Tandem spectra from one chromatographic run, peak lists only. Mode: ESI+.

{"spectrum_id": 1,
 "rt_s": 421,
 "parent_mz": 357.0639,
 "peaks": {"355.0633": 100,"273.0911": 38,"261.0219": 50,"257.0957": 17,"242.1286": 10,"197.0600": 20,"169.0652": 19,"141.0697": 25,"109.0287": 7}}

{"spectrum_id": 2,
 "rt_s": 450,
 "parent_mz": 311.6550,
 "peaks": {"288.6520": 16,"149.0596": 5,"91.0543": 100}}

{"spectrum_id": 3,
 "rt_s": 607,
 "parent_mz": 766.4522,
 "peaks": {"437.1941": 7,"432.2382": 17,"415.2115": 48,"281.1389": 11,"135.0810": 37,"119.0859": 100}}

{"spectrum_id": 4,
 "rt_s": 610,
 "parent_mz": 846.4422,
 "peaks": {"432.2374": 23,"415.2112": 53,"281.1383": 13,"147.0654": 6,"135.0806": 38,"129.0546": 6,"120.0891": 10,"119.0857": 100}}

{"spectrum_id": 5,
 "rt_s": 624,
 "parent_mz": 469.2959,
 "peaks": {"461.2823": 8,"408.7528": 5,"121.0650": 25,"105.0702": 100}}

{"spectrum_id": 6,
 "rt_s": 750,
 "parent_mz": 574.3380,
 "peaks": {"279.1589": 45,"205.0859": 40,"150.0267": 8,"149.0233": 100}}

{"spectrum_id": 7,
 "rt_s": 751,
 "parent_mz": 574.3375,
 "peaks": {"279.1587": 47,"205.0857": 41,"150.0267": 7,"149.0231": 100}}

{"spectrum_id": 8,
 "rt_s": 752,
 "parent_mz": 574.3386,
 "peaks": {"279.1592": 38,"205.0862": 37,"150.0267": 8,"149.0235": 100}}

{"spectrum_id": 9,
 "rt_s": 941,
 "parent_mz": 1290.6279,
 "peaks": {"1290.6293": 30,"1273.6057": 6,"972.4797": 4,"654.3320": 22,"637.3054": 100}}

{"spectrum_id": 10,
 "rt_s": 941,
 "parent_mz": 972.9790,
 "peaks": {"659.2867": 7,"654.3312": 44,"637.3057": 100,"581.2433": 11}}

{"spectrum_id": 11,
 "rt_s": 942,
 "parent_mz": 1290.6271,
 "peaks": {"1290.6295": 32,"1273.6038": 7,"659.2874": 4,"654.3312": 22,"637.3058": 100}}

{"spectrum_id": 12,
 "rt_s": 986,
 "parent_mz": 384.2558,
 "peaks": {"384.2561": 100,"160.0429": 15,"114.0371": 56,"95.0857": 9,"71.0854": 4}}

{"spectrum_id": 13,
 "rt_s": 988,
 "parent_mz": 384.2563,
 "peaks": {"384.2565": 100,"160.0426": 16,"114.0371": 48,"95.0854": 10}}

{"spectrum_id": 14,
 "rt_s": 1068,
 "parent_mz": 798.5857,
 "peaks": {"413.2661": 25,"391.2835": 42,"279.1596": 7,"184.0730": 11,"167.0339": 28,"149.0231": 100,"113.1325": 12}}

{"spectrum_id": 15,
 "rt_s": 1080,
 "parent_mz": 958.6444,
 "peaks": {"958.6447": 8,"621.3094": 100,"565.2487": 11,"509.1854": 33,"453.1226": 10,"335.1771": 18,"279.1145": 21,"271.2055": 14,"223.0521": 10,"215.1433": 7}}

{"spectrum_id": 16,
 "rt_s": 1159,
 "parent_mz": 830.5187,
 "peaks": {"653.4391": 27,"184.0734": 49,"135.0800": 5,"119.0854": 100}}

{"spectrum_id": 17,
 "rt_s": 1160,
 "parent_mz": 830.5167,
 "peaks": {"653.4411": 19,"184.0732": 100,"146.9817": 4,"119.0855": 79}}

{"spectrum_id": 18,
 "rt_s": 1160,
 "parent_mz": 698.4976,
 "peaks": {"698.4958": 31,"653.4412": 9,"264.2683": 21,"119.0855": 100,"91.0548": 5}}

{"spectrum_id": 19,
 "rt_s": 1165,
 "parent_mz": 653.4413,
 "peaks": {"653.4374": 14,"651.5659": 14,"119.0854": 100,"115.0861": 18,"70.0649": 5}}

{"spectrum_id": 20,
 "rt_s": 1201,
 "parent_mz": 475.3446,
 "peaks": {"475.3452": 77,"321.1369": 4,"305.1413": 9,"283.0851": 11,"267.0901": 20,"265.0739": 12,"249.0795": 35,"227.0225": 8,"211.0273": 16,"209.0120": 23,"193.0169": 100,"182.9591": 6,"166.9646": 14,"152.9485": 12,"150.9704": 24,"136.9540": 16}}

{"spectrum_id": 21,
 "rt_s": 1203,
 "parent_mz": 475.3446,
 "peaks": {"475.3453": 73,"305.1428": 9,"283.0854": 10,"267.0903": 20,"265.0749": 13,"249.0797": 35,"227.0219": 10,"211.0279": 17,"209.0120": 23,"193.0169": 100,"182.9612": 6,"166.9649": 17,"150.9698": 23}}

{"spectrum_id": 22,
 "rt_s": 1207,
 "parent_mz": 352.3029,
 "peaks": {"352.3033": 100,"142.0683": 4,"127.0449": 16,"108.0811": 22,"94.0653": 7}}

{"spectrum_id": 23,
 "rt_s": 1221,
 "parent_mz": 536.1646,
 "peaks": {"536.1651": 14,"519.1382": 16,"503.1073": 24,"415.0367": 7,"359.0297": 4,"344.9761": 12,"341.0181": 8,"326.9661": 14,"299.0622": 71,"281.0514": 100,"265.0204": 7,"239.0952": 6,"225.0427": 8,"221.0846": 14,"207.0327": 9,"149.0449": 41,"147.0656": 56,"73.0467": 37}}

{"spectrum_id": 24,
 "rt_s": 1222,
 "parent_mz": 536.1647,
 "peaks": {"536.1648": 14,"519.1386": 15,"503.1071": 23,"415.0367": 8,"344.9767": 10,"341.0189": 6,"326.9662": 16,"299.0619": 54,"281.0511": 100,"265.0198": 6,"239.0954": 5,"225.0429": 7,"223.0643": 7,"221.0844": 13,"207.0325": 9,"149.0448": 35,"147.0655": 53,"73.0464": 31}}

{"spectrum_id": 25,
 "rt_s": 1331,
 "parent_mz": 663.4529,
 "peaks": {"663.4531": 72,"607.3909": 16,"551.3300": 14,"495.2662": 100,"439.2036": 70,"383.1409": 23}}

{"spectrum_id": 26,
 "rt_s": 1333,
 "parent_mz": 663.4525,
 "peaks": {"663.4519": 59,"607.3889": 14,"551.3278": 14,"495.2656": 100,"439.2030": 69,"383.1404": 21}}

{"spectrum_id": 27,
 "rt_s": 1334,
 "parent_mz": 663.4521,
 "peaks": {"663.4512": 64,"607.3893": 16,"551.3275": 14,"495.2651": 100,"439.2027": 71,"383.1400": 22}}

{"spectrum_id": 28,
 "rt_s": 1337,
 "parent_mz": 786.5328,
 "peaks": {"663.4534": 12,"184.0736": 100,"124.0869": 82,"86.0963": 5}}

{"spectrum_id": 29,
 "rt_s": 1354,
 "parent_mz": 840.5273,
 "peaks": {"838.6289": 17,"663.4528": 18,"495.2654": 10,"184.0738": 100,"86.0963": 5}}

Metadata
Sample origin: Mus musculus
Instrument: impact II
Preparation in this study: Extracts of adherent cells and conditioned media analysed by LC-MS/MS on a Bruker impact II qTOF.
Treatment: exposed to B. thailandensis
Strain: RAW264.7
Time: 24 h post exposure
Material: conditioned medium
Dose: MOI 200
Data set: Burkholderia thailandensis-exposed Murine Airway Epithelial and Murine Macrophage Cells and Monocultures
